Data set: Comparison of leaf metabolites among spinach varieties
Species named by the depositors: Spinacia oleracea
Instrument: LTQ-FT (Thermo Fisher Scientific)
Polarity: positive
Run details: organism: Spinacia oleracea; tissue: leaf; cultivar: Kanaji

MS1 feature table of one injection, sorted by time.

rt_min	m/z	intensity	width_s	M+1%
1.50	188.019	1.8e4	29	-
1.50	189.018	1.6e4	21	-
1.50	378.020	7.2e3	9	-
1.50	377.047	6.5e3	20	-
1.50	811.453	6.1e3	29	-
1.53	308.001	3.7e4	20	-
1.53	309.998	3.1e4	12	-
1.53	810.347	1.4e4	13	-
1.53	609.242	1.0e4	17	-
1.53	304.637	9.8e3	15	-
1.56	415.198	1.3e4	19	-
1.56	540.955	6.1e3	18	-
1.56	641.271	5.5e3	10	-
1.56	376.049	4.8e3	13	-
1.56	810.469	4.2e3	12	80
1.60	394.321	6.5e3	15	-
1.60	611.270	5.2e3	66	-
1.63	188.020	1.7e4	12	-
1.63	1080.554	7.5e3	31	-
1.66	394.310	1.1e4	17	-
1.66	405.452	6.7e3	47	-
1.66	541.271	6.0e3	52	-
1.66	811.350	5.1e3	37	-
1.69	812.420	1.6e4	89	-
1.69	269.814	7.7e3	29	-
1.69	189.019	6.7e3	25	-
1.72	405.210	1.1e4	89	-
1.72	539.620	8.5e3	25	-
1.72	812.920	7.5e3	22	-
1.75	539.626	9.8e3	29	-
1.75	548.269	9.6e3	73	-
1.75	405.460	8.1e3	65	-
1.75	405.205	5.4e3	42	-
1.75	236.180	5.1e3	15	-
1.75	405.215	4.4e3	35	-
1.75	304.634	3.8e3	16	-
1.78	1360.757	6.0e3	12	-
1.83	818.397	4.7e3	15	-
1.86	1495.691	9.8e3	18	-
1.86	986.310	9.4e3	50	-
1.86	269.809	7.8e3	29	-
1.86	1123.612	3.2e3	18	-
1.92	378.029	3.1e4	25	-
1.92	311.995	1.0e4	22	-
1.92	378.020	6.6e3	40	-
1.92	117.590	5.8e3	7	-
1.95	830.392	6.5e3	20	-
1.95	570.311	3.3e3	16	-
2.01	579.270	6.4e3	48	-
2.01	359.746	6.1e3	15	-
2.06	188.019	1.6e4	32	-
2.09	189.018	1.4e4	22	-
2.09	609.312	6.0e3	19	-
2.12	308.001	3.1e4	15	-
2.12	188.020	1.2e4	12	-
2.12	304.637	1.1e4	12	-
2.12	188.022	3.6e3	17	-
2.15	609.243	7.6e3	20	-
2.15	377.035	5.7e3	59	-
2.15	311.001	5.4e3	7	-
2.20	378.041	4.5e4	8	-
2.20	810.935	2.9e4	31	-
2.20	415.449	1.0e4	19	-
2.20	377.047	6.1e3	12	-
2.23	235.182	2.1e4	8	-
2.23	469.354	5.3e3	29	-
2.28	376.016	3.8e3	12	-
2.31	394.315	5.7e3	12	-
2.31	1081.224	5.1e3	15	-
2.31	377.032	4.2e3	12	-
2.34	539.625	9.3e3	11	-
2.34	304.637	7.4e3	15	-
2.40	394.324	5.6e3	19	-
2.40	269.813	5.2e3	20	-
2.40	611.299	3.5e3	32	-
2.43	359.750	8.6e3	25	-
2.46	548.269	6.2e3	17	-
2.46	844.461	5.0e3	25	-
2.46	189.020	4.6e3	23	-
2.46	608.268	4.4e3	34	-
2.46	553.248	3.3e3	10	-
2.50	811.941	3.4e3	12	-
2.50	810.821	3.2e3	13	-
2.53	304.637	9.6e3	22	-
2.53	380.026	7.0e3	36	-
2.53	382.037	2.5e3	12	-
2.56	309.998	3.1e4	40	-
2.56	1081.224	8.9e3	19	-
2.56	1139.656	7.6e3	42	-
2.56	1219.564	6.8e3	24	-
2.56	641.271	5.4e3	25	-
2.59	415.198	1.9e4	22	-
2.59	377.046	7.5e3	17	-
2.59	117.590	6.5e3	19	-
2.62	215.849	6.5e3	12	-
2.62	540.624	6.0e3	14	-
2.62	1253.532	6.0e3	11	-
2.73	188.019	1.6e4	30	-
2.73	810.347	1.5e4	15	31
2.73	189.019	1.5e4	13	-
2.73	547.935	1.1e4	40	-
2.73	609.242	1.1e4	6	-
2.73	376.023	9.8e3	32	-
2.73	810.292	3.0e3	15	-
2.76	829.390	1.2e4	228	-
2.76	1116.060	6.6e3	21	-
2.76	819.418	6.1e3	59	-
2.76	554.265	5.1e3	21	-
2.76	236.178	5.0e3	118	-
2.79	381.036	2.8e4	44	-
2.79	1080.889	8.1e3	54	-
2.79	625.277	5.4e3	9	-
2.79	305.143	5.3e3	22	-
2.82	308.001	4.1e4	84	15
2.82	810.434	3.8e4	67	76
2.82	189.018	1.7e4	42	-
2.82	415.449	1.5e4	21	-
2.82	810.450	1.4e4	29	88
2.82	1080.554	8.8e3	42	-
2.82	311.001	6.0e3	29	-
2.82	405.467	4.1e3	19	-
2.85	609.243	9.7e3	9	-
2.85	304.637	9.4e3	27	-
2.91	1361.763	8.2e3	21	-
2.91	379.032	5.1e3	29	-
2.91	811.941	4.2e3	29	-
2.95	394.345	7.8e3	14	-
2.95	269.813	7.3e3	33	-
2.95	812.922	7.0e3	23	-
2.95	611.299	4.4e3	49	-
2.95	553.245	4.0e3	23	-
2.98	405.209	1.1e4	34	-
2.98	405.460	1.0e4	42	-
2.98	359.751	7.3e3	19	-
2.98	540.600	7.2e3	122	66
2.98	382.039	3.7e3	19	-
3.04	562.838	9.0e3	104	-
3.08	188.020	1.6e4	15	-
3.08	377.034	5.0e3	42	-
3.10	378.028	3.5e4	81	-
3.10	189.018	1.4e4	17	-
3.10	376.023	1.0e4	23	-
3.10	541.617	8.6e3	71	-
3.10	810.467	4.8e3	17	-
3.13	405.210	1.1e4	41	-
3.13	986.309	8.7e3	59	-
3.13	380.042	5.1e3	10	-
3.18	553.931	1.2e4	35	-
3.21	810.399	4.1e4	12	-
3.21	359.746	8.5e3	17	-
3.24	189.018	1.2e4	14	-
3.24	304.637	9.3e3	19	-
3.24	548.270	7.9e3	41	-
3.24	376.050	3.6e3	23	-
3.24	810.332	3.2e3	21	-
3.27	308.001	3.9e4	42	13
3.27	553.582	3.6e3	12	-
3.30	1361.764	7.3e3	29	-
3.30	608.268	5.7e3	52	-
3.30	1139.656	5.7e3	27	-
3.30	610.166	3.9e3	20	-
3.33	215.850	6.9e3	17	-
3.33	117.590	5.5e3	30	-
3.36	188.019	1.6e4	43	-
3.36	378.020	6.2e3	30	-
3.44	1116.057	5.0e3	32	-
3.47	1080.885	9.0e3	36	-
3.47	269.812	5.9e3	9	-
3.47	469.354	5.8e3	15	-
3.47	379.031	4.0e3	68	-
3.49	553.931	1.1e4	11	-
3.49	1125.687	7.2e3	36	-
3.49	625.277	6.5e3	44	-
3.49	611.271	4.5e3	19	-
3.52	309.998	2.9e4	27	-
3.52	304.637	8.9e3	8	-
3.52	1360.761	7.6e3	25	-
3.52	394.346	7.0e3	41	-
3.52	570.814	3.0e3	17	-
3.63	641.271	6.2e3	29	-
3.66	1081.222	7.3e3	21	-
3.69	189.018	1.2e4	27	-
3.69	1219.568	4.8e3	17	-
3.69	378.020	4.7e3	10	-
3.72	415.449	1.1e4	22	-
3.72	236.185	5.4e3	16	-
3.81	405.460	1.2e4	37	-
3.81	547.935	9.3e3	70	64
3.81	359.751	7.1e3	60	-
3.81	812.918	4.9e3	18	-
3.81	610.260	4.8e3	16	-
3.86	810.433	2.6e4	29	-
3.86	540.955	5.4e3	12	-
3.89	380.038	7.6e3	27	-
3.92	1361.766	7.9e3	11	-
3.95	539.617	7.6e3	82	-
3.95	811.938	4.7e3	47	-
3.98	309.997	2.5e4	7	-
3.98	553.931	1.6e4	29	-
3.98	579.270	6.7e3	78	-
4.04	819.418	7.0e3	39	-
4.04	189.016	6.5e3	12	-
4.04	405.214	4.9e3	25	-
4.08	308.001	4.3e4	58	16
4.08	810.936	2.6e4	25	-
4.08	188.019	1.8e4	29	-
4.08	610.268	1.6e4	39	-
4.08	415.198	1.5e4	8	-
4.08	189.018	1.4e4	29	-
4.08	810.347	1.4e4	31	-
4.08	540.620	9.8e3	25	-
4.08	304.637	9.6e3	24	-
4.08	609.242	8.5e3	13	-
4.08	609.311	7.5e3	13	-
4.08	378.020	6.5e3	20	-
4.08	1360.759	5.6e3	17	-
4.08	117.590	5.4e3	17	-
4.08	540.934	5.1e3	68	-
4.08	189.020	4.9e3	29	-
4.08	810.469	4.0e3	24	-
4.08	405.216	3.2e3	30	-
4.14	311.001	5.6e3	32	-
4.14	608.268	5.0e3	19	-
4.17	215.850	5.3e3	26	-
4.17	757.061	5.2e3	23	-
4.20	611.299	5.4e3	24	-
4.23	541.617	9.8e3	16	-
4.23	359.742	5.5e3	14	-
4.26	376.050	6.0e3	10	-
4.26	1219.565	5.1e3	27	-
4.31	570.311	3.7e3	39	-
4.31	810.970	2.4e3	17	-
4.34	394.329	1.0e4	12	-
4.34	269.811	8.4e3	16	-
4.34	405.218	5.7e3	17	-
4.37	378.019	5.1e3	9	-
4.37	810.322	3.7e3	17	-
4.40	188.020	1.0e4	29	-
4.43	1362.268	4.5e3	22	-
4.46	382.029	2.3e4	39	-
4.46	810.849	1.2e4	36	-
4.46	304.637	1.1e4	37	-
4.46	540.955	6.5e3	12	-
4.46	377.033	4.8e3	125	-
4.46	405.468	3.5e3	24	-
4.46	382.039	3.2e3	17	-
4.54	553.248	4.2e3	80	-
4.60	811.902	1.1e4	8	-
4.60	377.036	4.9e3	24	-
4.63	1116.057	4.5e3	30	-
4.63	611.299	3.3e3	19	-
4.66	309.998	2.8e4	10	-
4.66	376.023	7.3e3	25	-
4.66	1360.764	6.2e3	53	-
4.66	551.352	5.0e3	19	-
4.69	308.001	4.1e4	36	-
4.69	188.019	1.6e4	27	-
4.69	378.020	5.8e3	16	-
4.69	844.460	5.2e3	41	-
4.69	189.019	4.6e3	31	-
4.72	625.276	6.6e3	54	-
4.72	611.269	4.3e3	80	-
4.77	562.838	6.7e3	41	-
4.77	1120.730	5.3e3	19	-
4.77	405.456	4.6e3	41	-
4.80	812.420	1.9e4	125	-
4.80	986.310	1.1e4	132	-
4.80	1081.222	7.2e3	14	-
4.80	540.599	6.5e3	102	-
4.83	394.340	6.0e3	39	-
4.83	117.591	2.5e3	12	-
4.89	309.998	3.2e4	14	-
4.92	553.248	3.9e3	19	-
4.95	378.028	3.7e4	53	14
4.95	189.018	1.7e4	16	-
4.95	311.995	1.1e4	188	-
4.95	415.449	1.1e4	31	-
4.95	376.023	1.1e4	35	-
4.95	405.460	8.8e3	86	-
4.95	117.590	6.9e3	33	-
4.95	811.453	6.7e3	94	-
4.95	810.471	6.4e3	26	-
4.95	469.354	6.2e3	41	-
4.95	811.941	4.7e3	66	-
5.00	382.029	1.8e4	12	-
5.00	304.643	1.4e4	14	-
5.00	405.205	6.0e3	72	-
5.03	304.637	8.8e3	8	-
5.03	541.615	7.3e3	33	-
5.03	359.751	6.8e3	53	-
5.03	608.268	3.5e3	26	-
5.06	812.923	5.0e3	26	-
5.06	405.216	3.7e3	38	-
5.09	609.243	1.1e4	24	-
5.09	611.299	4.4e3	22	-
5.12	610.267	1.5e4	21	-
5.12	304.637	1.1e4	7	-
5.15	539.621	1.4e4	8	-
5.15	405.210	1.3e4	114	-
5.15	394.332	1.0e4	6	-
5.15	1495.691	9.5e3	69	-
5.15	236.180	3.5e3	14	-
5.18	1140.658	6.4e3	12	-
5.26	610.267	1.3e4	12	-
5.29	415.198	1.7e4	61	-
5.29	189.018	1.6e4	35	-
5.29	304.637	9.9e3	12	-
5.29	1080.888	9.8e3	30	-
5.29	540.956	7.7e3	19	-
5.29	117.590	6.3e3	18	-
5.32	562.336	1.3e4	33	50
5.32	984.315	9.9e3	76	-
5.32	394.335	5.1e3	12	-
5.35	1116.054	5.5e3	44	-
5.38	541.616	7.1e3	18	-
5.38	359.745	7.0e3	24	-
5.38	405.452	6.2e3	21	-
5.38	269.814	5.9e3	20	-
5.38	812.913	4.7e3	15	-
5.46	571.329	1.2e4	51	-
5.46	188.016	5.4e3	21	-
5.49	1361.265	1.0e4	123	86
5.49	819.417	8.0e3	42	-
5.49	394.321	7.2e3	14	-
5.49	269.811	6.4e3	30	-
5.49	540.934	6.0e3	21	-
5.49	1102.644	4.6e3	16	-
5.49	611.216	3.1e3	32	-
5.52	562.838	6.4e3	7	-
5.55	308.001	4.1e4	55	-
5.55	309.998	3.4e4	52	-
5.55	188.019	1.9e4	48	-
5.55	610.268	1.7e4	31	-
5.55	810.348	1.6e4	39	72
5.55	304.637	1.0e4	27	-
5.55	378.019	7.7e3	18	-
5.55	117.590	6.7e3	31	-
5.58	553.262	4.5e4	52	-
5.58	570.827	2.6e4	235	-
5.61	547.934	7.2e3	20	120
5.64	394.331	4.1e3	12	-
5.64	405.187	2.6e3	29	-
5.68	235.182	2.6e4	8	-
5.68	1125.689	6.1e3	32	-
5.68	1219.566	5.9e3	12	-
5.68	553.246	3.6e3	27	-
5.68	405.469	3.6e3	12	-
5.71	987.314	5.2e3	13	-
5.74	188.019	1.6e4	32	-
5.74	189.018	1.4e4	15	-
5.74	380.038	1.2e4	10	-
5.74	609.242	9.8e3	55	-
5.74	376.023	9.7e3	25	-
5.74	189.016	7.2e3	34	-
5.74	561.937	4.7e3	18	-
5.74	810.971	4.6e3	24	-
5.74	305.143	4.3e3	17	-
5.77	570.828	2.4e4	15	-
5.77	625.277	6.3e3	34	-
5.77	405.218	3.5e3	25	-
5.80	379.044	5.1e3	13	-
5.83	359.750	9.5e3	55	-
5.83	405.448	7.8e3	15	-
5.83	609.229	6.0e3	5	-
5.83	812.918	5.6e3	7	-
5.83	553.922	5.1e3	13	-
5.83	1102.739	4.8e3	12	-
5.86	540.958	7.7e3	10	-
5.86	236.186	6.3e3	19	-
5.86	469.355	4.5e3	15	-
5.86	810.315	3.8e3	25	80
5.91	608.268	4.7e3	21	-
5.93	1253.537	6.0e3	13	-
5.93	1185.652	5.7e3	13	-
5.96	1360.765	1.0e4	12	-
5.96	985.318	9.2e3	8	-
5.96	539.630	7.4e3	12	-
5.96	377.036	5.5e3	36	-
5.96	307.996	2.5e3	17	-
6.00	415.449	1.5e4	37	-
6.00	810.450	1.4e4	46	-
6.00	1114.554	1.3e4	225	-
6.00	376.023	9.1e3	14	-
6.03	541.281	2.5e4	14	-
6.03	553.931	1.8e4	74	-
6.03	304.637	9.7e3	19	-
6.03	541.617	9.6e3	17	-
6.03	579.271	8.0e3	31	-
6.09	405.210	1.7e4	41	-
6.28	118.086	3.5e4	11	-
6.40	1028.357	3.3e4	18	-
6.43	162.556	1.4e4	8	-
6.48	800.302	4.4e4	10	-
6.48	403.155	2.6e4	8	-
6.48	381.084	1.6e4	14	-
6.51	325.106	4.5e4	12	-
6.51	204.086	3.8e4	12	-
6.51	235.180	2.1e4	12	-
6.54	504.192	4.0e4	7	-
6.54	505.176	3.0e4	18	-
